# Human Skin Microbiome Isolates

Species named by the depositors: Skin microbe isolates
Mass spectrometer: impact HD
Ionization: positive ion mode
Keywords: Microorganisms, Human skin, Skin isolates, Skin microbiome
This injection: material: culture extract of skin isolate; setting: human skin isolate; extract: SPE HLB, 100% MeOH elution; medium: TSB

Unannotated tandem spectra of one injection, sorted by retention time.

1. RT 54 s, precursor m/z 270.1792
strong (>30%): 183.1294 211.1263
medium (5-30%): 98.0311 110.0330 113.0795 138.1031 141.0779 166.1004 184.1332 212.1294 270.1782
weak (<5%): 86.0660

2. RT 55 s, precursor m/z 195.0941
strong (>30%): 70.0318 98.0310 132.9339 154.0504 195.0949
medium (5-30%): 70.9240 72.9037 90.9173 92.9904 99.0343 111.9572 114.9211 120.0517 120.9816 124.0856 124.9913 125.0464 142.9312 150.9463 153.0439 155.9520 168.9584 180.0818
weak (<5%): 102.9376 106.9813 138.0334 138.9908 147.0001

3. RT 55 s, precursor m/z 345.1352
strong (>30%): 136.0511
medium (5-30%): 91.0240 119.0224 130.9762 137.0552 165.0328
weak (<5%): 127.0616 129.0789 148.9865

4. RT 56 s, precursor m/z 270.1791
strong (>30%): 98.0309 183.1292 211.1264
medium (5-30%): 70.0319 86.0656 110.0321 113.0798 138.1035 141.0783 166.1010 184.1319 212.1305 270.1786
weak (<5%): 253.1519

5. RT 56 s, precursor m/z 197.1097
strong (>30%): 70.0322 72.9046 98.0309 98.9464 132.9337 150.9453 154.0503
medium (5-30%): 70.9245 72.0482 84.0505 90.9167 92.9916 99.0332 100.0463 100.9151 111.9990 112.9644 114.9235 116.9590 121.0488 124.0863 124.9935 125.0462 134.9723 137.0484 141.1145 142.9283 152.9858 153.0438 155.0058 155.9502 169.1126 180.0807 195.0927 197.1107
weak (<5%): 71.0343

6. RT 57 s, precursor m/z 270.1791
strong (>30%): 98.0309 183.1292 211.1263
medium (5-30%): 86.0655 110.0325 113.0803 138.1037 141.0782 166.1012 212.1294 270.1781
weak (<5%): 184.1330 253.1504

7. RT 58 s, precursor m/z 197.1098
strong (>30%): 70.0319 98.0316 98.9463 116.9583 124.0849 132.9330 150.9468 154.0514
medium (5-30%): 70.9087 70.9264 72.9046 90.9176 92.9912 99.0352 106.9814 111.9572 111.9979 114.9213 124.9928 125.0871 129.9707 133.9347 134.9719 136.9940 137.0506 141.1130 142.9315 148.9980 152.0873 153.0436 155.9518 168.9581 169.1117 173.9674 195.0922 197.1121

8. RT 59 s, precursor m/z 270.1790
strong (>30%): 183.1288 211.1264
medium (5-30%): 86.0659 98.0312 110.0330 113.0802 138.1031 141.0776 166.1015 184.1313 212.1297 253.1494 270.1786
weak (<5%): 165.1155

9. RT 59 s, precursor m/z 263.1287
strong (>30%): 86.0655
medium (5-30%): 69.0359 84.0498 87.0684 98.9458 104.0246 110.0425 116.9580 130.9778 132.9321 133.0067 134.9722 144.9862 148.9889
weak (<5%): 150.0349 170.0404 172.0952

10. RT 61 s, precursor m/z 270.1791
strong (>30%): 98.0312 183.1288 211.1258
medium (5-30%): 110.0319 113.0803 138.1035 141.0783 166.1004 184.1331 212.1288 270.1797
weak (<5%): 70.0327 253.1509

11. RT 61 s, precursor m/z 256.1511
strong (>30%): 70.0320 84.0498 98.9463 127.0607 129.0763 130.0606 147.0896 183.1289 244.1505
medium (5-30%): 71.0360 86.0651 101.0799 106.9802 110.0436 116.9597 124.9944 130.9755 132.9319 134.9692 136.9951 148.0936 148.9899 150.9448 155.0053 155.0596 155.9516 159.0002 167.0001 173.9638 177.0128 195.0945 197.1094 209.1121 211.1254 226.1394 245.1521

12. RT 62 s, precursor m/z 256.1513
strong (>30%): 70.0321 84.0503 98.9456 127.0613 129.0767 130.0602 147.0902 183.1301 244.1496
medium (5-30%): 86.0653 92.9893 110.0454 116.9591 124.9928 130.9762 132.9339 134.9696 136.9953 142.9306 148.9899 150.9443 152.9820 155.0089 155.0594 155.9532 159.0006 173.9645 177.0135 194.9998 195.0934 197.1074 211.1264 226.1374 245.1514
weak (<5%): 115.0588 128.0467
